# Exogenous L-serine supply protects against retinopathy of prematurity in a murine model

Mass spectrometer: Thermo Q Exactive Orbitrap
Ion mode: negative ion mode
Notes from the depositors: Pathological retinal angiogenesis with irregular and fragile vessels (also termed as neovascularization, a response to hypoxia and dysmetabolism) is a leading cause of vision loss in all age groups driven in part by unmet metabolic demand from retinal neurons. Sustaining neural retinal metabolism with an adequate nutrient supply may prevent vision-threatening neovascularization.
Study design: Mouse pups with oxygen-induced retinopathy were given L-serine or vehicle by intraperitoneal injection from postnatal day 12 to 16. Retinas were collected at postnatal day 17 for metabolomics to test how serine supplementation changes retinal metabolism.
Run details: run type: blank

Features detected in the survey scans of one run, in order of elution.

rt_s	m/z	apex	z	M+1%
401	134.8646	6.4e3	-	-
402	118.9924	7.4e3	-	-
402	152.0007	6.2e3	-	-
403	133.9902	3.5e4	-	-
403	164.0337	8.0e3	-	-
403	86.0315	7.3e3	-	-
403	136.8615	6.9e3	-	-
403	136.9898	6.1e3	-	-
405	258.9198	1.1e4	-	-
405	296.1252	8.4e3	-	-
405	311.2941	8.4e3	-	-
405	271.1300	5.7e3	-	-
405	684.7779	5.4e3	-	-
406	129.0906	7.8e3	-	-
406	76.9565	6.9e3	-	-
407	191.1062	7.7e3	-	-
407	207.8286	6.7e3	-	-
407	74.0234	6.5e3	-	-
409	310.0345	1.5e4	-	-
409	69.9274	9.3e3	-	-
409	134.0620	9.2e3	-	-
409	100.6954	8.8e3	-	-
409	157.3357	7.7e3	-	-
409	88.5015	7.7e3	-	-
409	259.0936	7.6e3	-	-
409	149.0341	7.3e3	-	-
409	78.3650	5.7e3	-	-
410	183.0101	1.4e4	-	-
410	267.2317	1.2e4	-	-
410	337.1829	9.7e3	-	-
410	222.0816	9.4e3	-	-
410	272.8820	8.3e3	-	-
410	227.0343	7.9e3	-	-
410	135.9695	7.6e3	-	-
410	216.8288	6.4e3	-	-
410	332.8826	6.2e3	-	-
410	185.1102	5.9e3	-	-
411	117.9272	1.4e4	-	-
411	109.0505	9.4e3	-	-
411	185.0691	7.4e3	-	-
411	99.0074	6.8e3	-	-
411	217.1080	6.6e3	-	-
413	327.1895	9.6e3	-	-
413	396.8637	7.7e3	-	-
413	304.9265	7.2e3	-	-
414	94.9624	2.5e4	-	-
414	235.1689	6.8e3	-	-
414	279.1100	5.6e3	-	-
415	228.0989	8.4e3	-	-
415	84.8019	8.4e3	-	-
415	215.1274	7.6e3	-	-
415	221.1029	6.0e3	-	-
415	178.0970	5.8e3	-	-
416	117.0192	3.4e4	-	-
416	162.0293	8.8e3	-	-
416	227.0925	8.7e3	-	-
416	162.0406	8.0e3	-	-
416	239.0672	7.9e3	-	-
416	147.0741	6.5e3	-	-
416	265.1194	6.3e3	-	-
418	107.0148	2.1e4	-	-
418	294.1095	1.0e4	-	-
418	173.0647	1.0e4	-	-
418	178.0799	9.4e3	-	-
418	135.0378	8.8e3	-	-
418	253.1193	8.7e3	-	-
418	323.1672	8.3e3	-	-
418	94.0033	8.2e3	-	-
418	258.0983	5.7e3	-	-
419	78.3964	1.5e4	-	-
419	90.0265	1.4e4	-	-
419	134.0618	1.1e4	-	-
419	69.9270	1.1e4	-	-
419	244.1190	9.7e3	-	-
419	100.6952	9.0e3	-	-
419	297.2421	8.6e3	-	-
419	629.3396	8.4e3	-	-
419	115.5940	8.3e3	-	-
419	187.2428	8.2e3	-	-
419	309.1518	8.1e3	-	-
419	279.7076	7.1e3	-	-
419	86.0315	6.8e3	-	-
419	78.3648	6.1e3	-	-
419	241.1193	6.1e3	-	-
419	217.0909	5.9e3	-	-
422	101.0230	7.9e3	-	-
422	168.9791	6.6e3	-	-
423	118.9920	8.1e3	-	-
423	194.9722	7.1e3	-	-
423	232.1189	5.8e3	-	-
423	335.9007	5.7e3	-	-
424	254.9053	1.1e4	-	-
424	129.0906	9.4e3	-	-
424	254.1147	7.1e3	-	-
424	172.9275	6.7e3	-	-
424	684.7832	6.2e3	-	-
426	299.1475	1.3e4	-	-
426	88.5019	9.9e3	-	-
426	245.1141	9.8e3	-	-
426	203.0753	7.5e3	-	-
426	183.0297	7.2e3	-	-
426	141.0191	7.2e3	-	-
426	115.5938	7.0e3	-	-
427	147.0297	1.9e4	-	-
427	207.0106	1.5e4	-	-
427	341.2048	8.7e3	-	-
427	156.9500	7.9e3	-	-
427	145.0584	7.7e3	-	-
427	195.0872	7.7e3	-	-
427	150.0002	5.7e3	-	-
428	124.9899	1.4e4	-	-
428	69.9265	7.5e3	-	-
428	99.9244	6.8e3	-	-
428	304.9268	6.3e3	-	-
428	191.0754	5.4e3	-	-
430	121.0280	1.6e4	-	-
431	136.8616	5.5e3	-	-
432	172.9975	9.2e3	-	-
432	173.0566	6.7e3	-	-
434	78.3956	9.0e3	-	-
434	123.0379	6.2e3	-	-
435	148.9716	6.6e3	-	-
436	214.0912	7.2e3	-	-
436	128.9378	5.7e3	-	-
438	134.8646	7.0e3	-	-
438	95.9843	6.0e3	-	-
439	164.0701	1.8e4	-	-
441	174.0974	6.0e3	-	-
441	256.0937	6.0e3	-	-
442	94.9625	2.3e4	-	-
442	147.0297	1.8e4	-	-
442	141.0191	9.7e3	-	-
442	172.9151	9.1e3	-	-
442	121.0028	8.9e3	-	-
442	227.0343	6.7e3	-	-
442	175.0974	6.6e3	-	-
442	124.0582	6.6e3	-	-
442	277.1433	5.8e3	-	-
443	106.0588	2.7e4	-	-
443	313.1739	7.5e3	-	-
443	148.0695	7.4e3	-	-
443	199.0804	7.3e3	-	-
443	354.0051	6.4e3	-	-
443	178.0800	5.9e3	-	-
443	906.2432	5.8e3	-	-
445	281.1144	7.4e3	-	-
445	244.0827	7.2e3	-	-
445	185.1103	7.0e3	-	-
445	226.9490	6.4e3	-	-
445	93.0275	6.1e3	-	-
445	107.0600	6.0e3	-	-
446	108.0440	8.0e3	-	-
446	254.1035	7.9e3	-	-
446	187.0973	7.9e3	-	-
446	272.8819	7.1e3	-	-
446	203.0672	6.2e3	-	-
447	249.0881	7.6e3	-	-
449	107.0152	1.4e4	-	-
449	279.7068	5.6e3	-	-
453	197.9924	1.9e4	-	-
453	187.1073	1.6e4	-	-
453	144.0287	1.1e4	-	-
453	216.9204	1.0e4	-	-
453	347.0422	1.0e4	-	-
453	116.9999	9.0e3	-	-
453	74.0235	7.9e3	-	-
453	175.0232	6.9e3	-	-
453	185.8667	6.5e3	-	-
453	629.3377	5.7e3	-	-
454	139.0055	2.2e4	-	-
454	121.0280	1.8e4	-	-
454	513.1635	1.6e4	-	-
454	201.1116	1.5e4	-	-
454	172.9154	1.2e4	-	-
454	163.1112	8.3e3	-	-
454	135.0378	7.8e3	-	-
454	267.2317	7.8e3	-	-
454	168.0036	7.3e3	-	-
454	84.9498	7.2e3	-	-
454	332.8827	6.5e3	-	-
454	87.0074	6.3e3	-	-
455	126.0182	7.4e3	-	-
455	99.9244	5.5e3	-	-
457	197.9961	6.1e3	-	-
457	123.0379	6.0e3	-	-
458	170.9954	1.4e4	-	-
458	277.1432	9.2e3	-	-
458	298.0225	7.9e3	-	-
458	115.9382	6.6e3	-	-
458	100.6946	6.2e3	-	-
459	301.9992	2.6e4	-	-
459	115.0498	7.6e3	-	-
459	354.0031	5.4e3	-	-
461	150.0157	1.1e4	-	-
461	471.1164	9.2e3	-	-
461	78.3956	9.0e3	-	-
461	283.0298	8.8e3	-	-
461	311.2942	8.1e3	-	-
461	181.0716	8.0e3	-	-
461	134.0609	7.8e3	-	-
461	335.9008	6.7e3	-	-
461	96.0316	6.5e3	-	-
461	259.0936	6.3e3	-	-
461	196.9352	6.3e3	-	-
461	187.8649	6.3e3	-	-
461	69.9271	6.2e3	-	-
461	115.5929	6.0e3	-	-
461	337.1831	5.7e3	-	-
461	203.0753	5.5e3	-	-
461	185.0691	5.4e3	-	-
462	135.0661	2.9e4	-	-
462	117.0192	2.9e4	-	-
462	106.0589	2.3e4	-	-
462	147.0298	1.8e4	-	-
462	154.9410	1.8e4	-	-
462	198.9788	1.4e4	-	-
462	129.0443	9.6e3	-	-
462	246.0982	9.0e3	-	-
462	190.0800	8.4e3	-	-
462	132.0188	8.2e3	-	-
462	106.0475	8.1e3	-	-
462	234.0981	7.7e3	-	-
462	203.0559	7.4e3	-	-
462	232.8944	7.0e3	-	-
462	157.3353	6.6e3	-	-
462	239.0673	6.6e3	-	-
462	214.0914	6.4e3	-	-
462	296.1252	6.2e3	-	-
462	267.2316	6.2e3	-	-
462	245.1143	5.8e3	-	-
463	107.0551	1.6e4	-	-
463	152.0814	9.2e3	-	-
463	304.9265	8.9e3	-	-
463	67.0289	8.6e3	-	-
463	88.5010	7.9e3	-	-
463	114.0182	6.9e3	-	-
463	99.0550	6.3e3	-	-
463	178.0800	6.3e3	-	-
463	316.8766	6.3e3	-	-
463	148.0694	5.9e3	-	-
463	96.0190	5.5e3	-	-
465	80.9155	2.6e4	-	-
465	78.9176	2.5e4	-	-
465	293.1781	8.8e3	-	-
465	135.9695	6.9e3	-	-
466	169.8480	2.7e4	-	-
466	167.8500	2.0e4	-	-
467	176.8158	9.3e3	-	-
467	313.1740	8.5e3	-	-
470	127.0749	3.5e4	-	-
470	179.0333	2.2e4	-	-
470	188.0199	9.4e3	-	-
473	135.0436	9.9e3	-	-
473	118.9921	7.2e3	-	-
473	108.0440	6.6e3	-	-
473	197.9961	6.1e3	-	-
474	198.9896	1.2e4	-	-
474	136.9899	7.8e3	-	-
474	347.0421	7.6e3	-	-
474	136.8616	7.5e3	-	-
474	341.2050	7.3e3	-	-
474	175.0232	6.8e3	-	-
474	278.1147	5.5e3	-	-
476	136.9350	9.1e3	-	-
476	164.0338	7.6e3	-	-
476	115.0386	6.7e3	-	-
476	69.9264	6.4e3	-	-
476	205.1079	6.0e3	-	-
476	128.9379	5.9e3	-	-
477	121.0280	2.1e4	-	-
477	147.0297	1.2e4	-	-
477	172.9977	9.6e3	-	-
477	119.0391	8.4e3	-	-
477	175.0417	6.4e3	-	-
477	181.0716	6.3e3	-	-
477	184.9928	6.2e3	-	-
478	94.9960	2.3e4	-	-
478	265.1466	1.6e4	-	-
478	76.9810	6.1e3	-	-
478	154.9808	5.9e3	-	-
481	134.8646	7.7e3	-	-
482	130.0858	1.7e4	-	-
482	151.0246	1.5e4	-	-
482	101.0050	8.2e3	-	-
482	149.0817	6.3e3	-	-
484	137.9851	9.6e3	-	-
484	342.9964	6.9e3	-	-
485	75.0074	1.5e4	-	-
485	107.0149	1.1e4	-	-
485	146.0457	1.0e4	-	-
485	93.0445	8.8e3	-	-
485	218.0669	7.6e3	-	-
485	327.1894	7.1e3	-	-
485	238.0833	6.9e3	-	-
485	148.0694	6.6e3	-	-
485	273.1093	6.6e3	-	-
485	244.0826	6.4e3	-	-
485	259.0935	6.2e3	-	-
485	136.0137	6.0e3	-	-
485	294.7638	6.0e3	-	-
485	268.0940	5.6e3	-	-
486	174.9606	1.8e4	-	-
486	94.9620	1.8e4	-	-
486	221.7991	6.3e3	-	-
488	172.9155	1.2e4	-	-
488	312.8976	6.7e3	-	-
488	154.9109	5.9e3	-	-
488	227.0672	5.9e3	-	-
488	164.0338	5.9e3	-	-
488	206.8358	5.7e3	-	-
489	185.8667	7.7e3	-	-
489	215.1036	6.5e3	-	-
492	149.0453	3.6e4	-	-
492	132.8663	2.4e4	-	-
492	199.0361	2.1e4	-	-
492	154.9411	1.5e4	-	-
492	134.8632	1.4e4	-	-
493	216.9203	8.4e3	-	-
493	118.9925	7.1e3	-	-
493	162.0294	6.4e3	-	-
493	197.9656	5.4e3	-	-
495	137.0260	1.5e4	-	-
495	238.8994	6.8e3	-	-
495	129.0906	6.5e3	-	-
496	94.9962	2.2e4	-	-
496	207.0284	7.8e3	-	-
496	107.0549	7.6e3	-	-
496	119.0390	7.5e3	-	-
497	156.9427	3.6e4	-	-
497	293.8898	1.6e4	-	-
497	207.8284	1.1e4	-	-
497	116.9998	8.0e3	-	-
497	114.9003	7.6e3	-	-
497	194.0080	7.1e3	-	-
497	223.7970	6.0e3	-	-
497	321.0996	5.9e3	-	-
497	335.9006	5.9e3	-	-
497	276.9303	5.7e3	-	-
499	203.8329	3.5e4	-	-
499	205.8311	3.3e4	-	-
500	221.0292	3.3e4	-	-
500	256.9598	3.2e4	-	-
500	178.9822	2.7e4	-	-
500	370.8673	1.5e4	-	-
500	334.9372	1.3e4	-	-
500	156.9391	7.7e3	-	-
500	135.9695	7.1e3	-	-
501	198.8635	1.6e4	-	-
501	186.1119	1.2e4	-	-
504	149.0453	2.9e4	-	-
504	94.9957	2.1e4	-	-
504	225.0631	8.4e3	-	-
507	94.9624	2.2e4	-	-
507	107.0147	7.3e3	-	-
508	188.0924	7.5e3	-	-
508	183.0297	6.1e3	-	-
508	69.9272	5.6e3	-	-
510	499.1479	1.9e4	-	-
510	202.9057	8.6e3	-	-
510	141.9362	7.6e3	-	-
510	224.9290	7.4e3	-	-
510	216.9200	7.2e3	-	-
510	353.2142	7.2e3	-	-
510	240.9029	6.6e3	-	-
510	115.9381	5.8e3	-	-
510	309.1517	5.8e3	-	-
511	226.8746	2.6e4	-	-
511	139.9366	2.1e4	-	-
511	111.9360	1.7e4	-	-
511	207.8638	9.3e3	-	-
512	215.8362	3.3e4	-	-
512	71.0126	2.4e4	-	-
512	200.9104	2.2e4	-	-
512	226.8717	2.0e4	-	-
512	485.1322	1.8e4	-	-
512	313.8092	1.8e4	-	-
512	186.9318	1.8e4	-	-
512	315.8077	1.5e4	-	-
512	217.8344	1.5e4	-	-
512	228.8697	1.3e4	-	-
512	172.9983	8.5e3	-	-
512	78.3959	7.0e3	-	-
512	317.8027	5.7e3	-	-
514	150.0405	1.5e4	-	-
514	105.0179	1.2e4	-	-
514	337.8969	5.7e3	-	-
515	149.0453	2.4e4	-	-
515	121.0280	1.8e4	-	-
515	172.9150	1.3e4	-	-
516	167.0195	1.3e4	-	-
518	205.8310	1.8e4	-	-
518	203.8329	1.7e4	-	-
518	136.8606	1.6e4	-	-
518	148.0422	9.5e3	-	-
518	172.0501	6.1e3	-	-
518	270.1095	5.8e3	-	-
519	117.0192	1.2e4	-	-
519	217.0828	6.3e3	-	-
519	131.0429	5.8e3	-	-
521	149.0453	2.8e4	-	-
